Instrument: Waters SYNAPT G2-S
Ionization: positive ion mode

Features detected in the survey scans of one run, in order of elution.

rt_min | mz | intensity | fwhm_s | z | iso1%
9.68 | 767.9784 | 1.6e4 | 48 | - | -
9.68 | 771.0786 | 1.5e4 | 30 | - | -
9.68 | 694.9287 | 1.5e4 | 52 | - | -
9.68 | 838.5190 | 1.5e4 | 47 | - | -
9.68 | 832.5156 | 1.3e4 | 52 | - | -
9.68 | 749.8698 | 1.3e4 | 43 | - | -
9.68 | 707.4579 | 1.2e4 | 74 | - | -
9.68 | 733.0504 | 1.2e4 | 30 | - | -
9.68 | 780.0809 | 1.2e4 | 30 | - | -
9.68 | 741.8586 | 1.2e4 | 30 | - | -
9.68 | 765.2700 | 1.1e4 | 60 | - | -
9.68 | 849.5373 | 1.1e4 | 52 | - | -
9.68 | 683.9299 | 1.1e4 | 25 | - | -
9.68 | 756.9732 | 1.1e4 | 51 | - | -
9.68 | 744.8597 | 1.1e4 | 30 | - | -
9.68 | 628.3873 | 1.1e4 | 26 | - | -
9.68 | 791.8893 | 1.1e4 | 44 | - | -
9.68 | 774.2761 | 1.1e4 | 39 | - | -
9.68 | 705.8466 | 9.9e3 | 35 | - | -
9.68 | 773.9933 | 9.7e3 | 66 | - | -
9.68 | 817.7061 | 9.7e3 | 51 | - | -
9.68 | 742.9622 | 9.7e3 | 27 | - | -
9.68 | 793.3044 | 9.4e3 | 35 | - | -
9.68 | 758.1403 | 9.1e3 | 69 | - | -
9.68 | 786.9900 | 8.7e3 | 30 | - | -
9.68 | 694.1040 | 8.0e3 | 22 | - | -
9.77 | 782.4891 | 2.9e4 | 56 | - | -
9.77 | 755.4746 | 2.8e4 | 48 | 1 | 73
9.77 | 790.4952 | 2.7e4 | 47 | - | -
9.77 | 778.4875 | 2.4e4 | 55 | 2 | 55
9.77 | 744.4760 | 2.4e4 | 39 | 2 | 46
9.77 | 770.4848 | 2.2e4 | 43 | 2 | 55
9.77 | 817.5170 | 2.0e4 | 35 | 2 | 52
9.77 | 706.4398 | 2.0e4 | 82 | - | -
9.77 | 705.4440 | 1.9e4 | 64 | 2 | 69
9.77 | 677.4224 | 1.9e4 | 35 | - | -
9.77 | 830.5202 | 1.9e4 | 43 | - | -
9.77 | 839.5386 | 1.8e4 | 44 | - | -
9.77 | 845.5360 | 1.8e4 | 56 | - | -
9.77 | 804.5041 | 1.8e4 | 60 | - | -
9.77 | 761.2871 | 1.8e4 | 21 | - | -
9.77 | 687.4309 | 1.8e4 | 73 | - | -
9.77 | 844.5276 | 1.7e4 | 42 | - | -
9.77 | 771.4914 | 1.6e4 | 48 | - | -
9.77 | 776.4895 | 1.6e4 | 64 | - | -
9.77 | 814.5111 | 1.5e4 | 75 | - | -
9.77 | 841.0284 | 1.5e4 | 51 | - | -
9.77 | 828.5261 | 1.5e4 | 61 | 1 | 83
9.77 | 842.5346 | 1.4e4 | 87 | - | -
9.77 | 798.5153 | 1.4e4 | 51 | - | -
9.77 | 740.9657 | 1.4e4 | 53 | - | -
9.77 | 764.9783 | 1.3e4 | 22 | 2 | 146
9.77 | 762.0731 | 1.2e4 | 51 | - | -
9.77 | 743.8685 | 1.2e4 | 35 | - | -
9.77 | 661.4131 | 1.1e4 | 35 | - | -
9.77 | 715.6415 | 1.1e4 | 39 | - | -
9.77 | 803.0146 | 1.1e4 | 44 | - | -
9.77 | 722.4413 | 1.1e4 | 26 | - | -
9.77 | 733.2917 | 1.1e4 | 39 | - | -
9.77 | 783.0833 | 1.0e4 | 43 | - | -
9.77 | 761.8771 | 1.0e4 | 42 | - | -
9.77 | 785.6837 | 1.0e4 | 51 | - | -
9.77 | 775.8890 | 1.0e4 | 30 | - | -
9.77 | 748.9664 | 1.0e4 | 53 | - | -
9.77 | 707.9504 | 9.7e3 | 25 | - | -
9.77 | 751.2880 | 9.7e3 | 69 | - | -
9.77 | 718.9540 | 9.5e3 | 34 | - | -
9.77 | 657.4079 | 9.1e3 | 42 | - | -
9.77 | 703.9442 | 8.9e3 | 25 | - | -
9.83 | 743.4713 | 2.3e4 | 55 | - | -
9.83 | 734.4611 | 2.1e4 | 55 | - | -
9.83 | 735.4598 | 2.1e4 | 47 | - | -
9.83 | 751.4833 | 1.7e4 | 82 | - | -
9.83 | 774.0803 | 1.3e4 | 30 | - | -
9.83 | 820.5247 | 1.3e4 | 44 | - | -
9.83 | 781.9934 | 1.2e4 | 51 | - | -
9.83 | 772.8898 | 1.2e4 | 51 | - | -
9.83 | 687.9207 | 1.1e4 | 21 | - | -
9.83 | 725.9550 | 1.1e4 | 26 | - | -
9.83 | 726.9514 | 1.0e4 | 35 | - | -
9.89 | 744.4641 | 1.9e4 | 77 | - | -
9.89 | 785.4829 | 1.6e4 | 39 | - | -
9.89 | 765.0762 | 1.5e4 | 38 | - | -
9.89 | 696.4388 | 1.5e4 | 55 | 2 | 81
9.89 | 843.5384 | 1.3e4 | 44 | - | -
9.89 | 773.6802 | 1.2e4 | 42 | - | -
9.89 | 764.8754 | 9.5e3 | 37 | - | -
9.89 | 726.8518 | 9.4e3 | 51 | - | -
9.89 | 738.6570 | 8.7e3 | 43 | - | -
9.98 | 746.2817 | 1.4e4 | 59 | - | -
9.98 | 808.0071 | 1.1e4 | 21 | - | -
9.98 | 707.2623 | 1.0e4 | 30 | - | -
9.98 | 738.8566 | 1.0e4 | 39 | - | -
9.98 | 704.7680 | 7.9e3 | 51 | - | -
10.04 | 737.4696 | 1.6e4 | 26 | 2 | 69
10.04 | 730.4603 | 1.6e4 | 43 | - | -
10.04 | 763.4816 | 1.5e4 | 52 | - | -
10.04 | 822.5216 | 1.4e4 | 17 | - | -
10.04 | 788.4903 | 1.4e4 | 26 | - | -
10.04 | 741.6576 | 9.7e3 | 52 | - | -
